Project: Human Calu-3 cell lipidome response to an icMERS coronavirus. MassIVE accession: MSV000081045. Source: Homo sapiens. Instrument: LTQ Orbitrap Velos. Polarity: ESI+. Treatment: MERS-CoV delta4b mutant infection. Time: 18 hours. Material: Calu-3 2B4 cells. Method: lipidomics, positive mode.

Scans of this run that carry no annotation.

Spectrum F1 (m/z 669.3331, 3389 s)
```text
- 125.0240=1
- 151.1027=1
- 165.1612=1
- 181.1534=2
- 277.2377=14
- 295.2404=100
- 340.0083=34
- 649.3610=1
- 650.4775=5
- 652.2144=88
```

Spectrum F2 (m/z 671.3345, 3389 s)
```text
- 277.3365=11
- 278.3066=7
- 295.2643=82
- 297.2789=46
- 340.1803=16
- 341.0699=12
- 342.0791=38
- 652.3314=9
- 653.4564=29
- 654.3562=100
```

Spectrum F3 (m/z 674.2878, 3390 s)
```text
- 311.2557=19
- 336.2022=9
- 364.2619=100
- 392.2987=4
- 614.3278=9
- 615.6370=4
- 631.2412=4
- 655.7094=9
- 656.6651=45
- 657.7892=13
```

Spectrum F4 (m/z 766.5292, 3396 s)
```text
- 163.9406=3
- 184.0289=11
- 378.3034=2
- 379.3434=2
- 603.6745=3
- 625.6399=50
- 643.6550=5
- 668.6874=2
- 707.6129=14
- 723.6204=100
```

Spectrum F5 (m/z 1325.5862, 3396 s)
```text
- 539.6348=13
- 782.8842=24
- 786.7166=20
- 787.8751=100
- 1143.2927=15
- 1194.1028=13
- 1264.1357=33
- 1266.2548=13
- 1281.0739=24
- 1307.1454=47
```

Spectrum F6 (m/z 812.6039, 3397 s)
```text
- 184.0385=100
- 185.0122=16
- 185.9749=2
- 207.9746=2
- 628.6833=3
- 631.7538=4
- 725.6036=2
- 751.6588=3
- 752.6408=15
- 753.6384=5
```

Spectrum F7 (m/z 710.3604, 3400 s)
```text
- 120.9661=12
- 164.0083=22
- 184.0734=8
- 266.2840=100
- 267.2872=84
- 268.2912=5
- 427.2220=5
- 547.5050=10
- 569.4920=8
- 667.4661=26
```

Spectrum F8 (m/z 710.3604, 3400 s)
```text
- 266.2656=38
- 267.2470=31
- 386.3253=8
- 569.6301=5
- 585.6224=11
- 653.7097=5
- 666.9246=10
- 667.5384=100
- 691.7751=9
- 692.6750=15
```

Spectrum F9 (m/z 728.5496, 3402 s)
```text
- 363.3355=18
- 364.2994=83
- 365.2584=100
- 366.2458=45
- 390.3807=4
- 391.3724=3
- 392.3994=2
- 587.5822=9
- 669.5255=5
- 710.5531=24
```

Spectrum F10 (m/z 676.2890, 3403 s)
```text
- 283.1987=16
- 364.3459=31
- 440.5226=70
- 574.7019=11
- 615.5871=12
- 619.6871=13
- 657.7869=43
- 658.6492=100
- 659.6572=12
- 667.7411=9
```

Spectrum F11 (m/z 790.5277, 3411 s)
```text
- 184.0401=10
- 185.0283=3
- 186.0489=2
- 605.6992=56
- 627.6410=1
- 649.6567=100
- 667.6776=7
- 731.6320=8
- 747.6022=99
- 748.2310=4
```

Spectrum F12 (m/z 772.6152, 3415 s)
```text
- 184.0069=97
- 185.0278=17
- 186.0025=5
- 603.6907=4
- 629.6492=10
- 630.6880=7
- 631.6188=47
- 649.6401=8
- 712.6101=5
- 729.5927=100
```

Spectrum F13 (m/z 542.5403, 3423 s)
```text
- 256.2635=7
- 257.2666=13
- 266.2844=11
- 267.2875=18
- 268.2906=9
- 284.2946=14
- 285.2982=29
- 286.3011=17
- 506.5201=7
- 524.5308=100
```

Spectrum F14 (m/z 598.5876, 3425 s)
```text
- 171.1364=20
- 293.3551=14
- 294.3430=18
- 300.3420=17
- 465.5201=36
- 479.5093=18
- 493.5742=18
- 540.6304=26
- 580.4736=93
- 581.5825=100
```

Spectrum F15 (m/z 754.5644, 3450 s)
```text
- 164.0083=10
- 364.2616=13
- 365.2649=16
- 366.2670=9
- 389.3053=50
- 390.3087=100
- 391.3114=75
- 591.5347=8
- 613.5117=10
- 711.4934=6
```

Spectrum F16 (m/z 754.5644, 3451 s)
```text
- 364.3151=82
- 365.3131=100
- 366.2855=44
- 389.3325=27
- 390.3643=52
- 391.3484=36
- 613.6519=14
- 695.5500=10
- 711.5667=14
- 736.6667=27
```

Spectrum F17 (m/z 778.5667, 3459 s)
```text
- 385.3440=22
- 386.3351=36
- 387.3470=18
- 389.3711=27
- 390.3359=64
- 392.3964=81
- 393.3627=100
- 394.3392=42
- 759.6891=18
- 760.6998=37
```

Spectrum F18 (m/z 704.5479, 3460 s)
```text
- 339.3568=20
- 340.3485=31
- 341.3523=16
- 364.3385=76
- 365.3119=100
- 366.2994=48
- 391.3322=6
- 392.3242=4
- 685.7069=14
- 686.6683=29
```

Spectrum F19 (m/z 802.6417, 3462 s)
```text
- 184.0160=100
- 185.0293=18
- 185.9971=4
- 385.3150=12
- 418.4085=41
- 617.8268=3
- 661.7835=4
- 758.6219=18
- 759.6165=10
- 784.7377=5
```

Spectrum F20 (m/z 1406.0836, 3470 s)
```text
- 339.2917=18
- 364.2125=50
- 365.2214=20
- 562.7006=15
- 702.5573=73
- 703.5765=100
- 704.6448=41
- 925.7865=21
- 926.7408=16
- 1153.5399=16
```

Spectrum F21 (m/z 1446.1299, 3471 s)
```text
- 364.3799=2
- 603.6639=31
- 684.6652=5
- 685.7219=2
- 702.6917=10
- 742.7616=15
- 743.7126=22
- 744.6861=100
- 768.8936=2
- 966.8315=2
```

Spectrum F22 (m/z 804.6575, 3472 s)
```text
- 183.9820=15
- 386.2855=10
- 418.2854=18
- 419.3133=32
- 420.2841=16
- 605.5822=100
- 619.5543=10
- 745.5584=16
- 746.6391=30
- 786.6802=10
```

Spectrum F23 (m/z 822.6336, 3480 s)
```text
- 183.9614=100
- 184.9098=11
- 185.9593=3
- 508.3871=1
- 639.6463=9
- 681.6804=2
- 763.5532=39
- 822.6243=4
```

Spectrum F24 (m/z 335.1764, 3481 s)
```text
- 213.1371=5
- 215.0171=6
- 222.9899=15
- 243.1148=39
- 271.1824=25
- 277.1706=7
- 279.0883=100
- 281.1439=6
- 305.1757=3
- 317.2338=4
```

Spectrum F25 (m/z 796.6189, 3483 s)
```text
- 184.0082=100
- 184.9656=10
- 186.0963=2
- 526.4077=3
- 527.4057=5
- 613.6788=5
- 654.6692=2
- 655.6658=12
- 736.6412=11
- 737.6122=27
```

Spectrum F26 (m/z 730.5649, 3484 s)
```text
- 184.0732=49
- 292.2996=4
- 293.3033=3
- 339.2890=65
- 340.2924=100
- 341.2951=59
- 390.2768=9
- 391.2799=17
- 392.2832=11
- 712.5549=3
```

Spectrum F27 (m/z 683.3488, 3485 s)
```text
- 291.3376=13
- 309.2840=100
- 340.0244=31
- 537.5955=60
- 559.5667=25
- 562.6104=24
- 563.5911=14
- 584.5967=21
- 585.6003=12
- 666.1630=80
```

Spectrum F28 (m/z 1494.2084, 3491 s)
```text
- 746.6643=70
- 747.6857=100
- 748.6899=48
- 760.6390=12
- 761.6818=16
- 762.7684=9
- 929.6903=6
- 930.8088=9
- 931.8154=4
- 1435.2469=4
```

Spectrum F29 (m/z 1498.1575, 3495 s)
```text
- 746.6597=55
- 749.8055=22
- 750.8008=16
- 762.7980=9
- 796.6105=100
- 798.6409=10
- 858.7308=9
- 996.9714=9
- 1018.9358=21
- 1480.4827=15
```

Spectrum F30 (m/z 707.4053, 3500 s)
```text
- 183.9435=7
- 321.9507=37
- 333.3029=27
- 351.3159=100
- 561.5051=4
- 566.5857=4
- 583.5522=8
- 609.5469=6
- 689.6872=15
- 690.3887=40
```
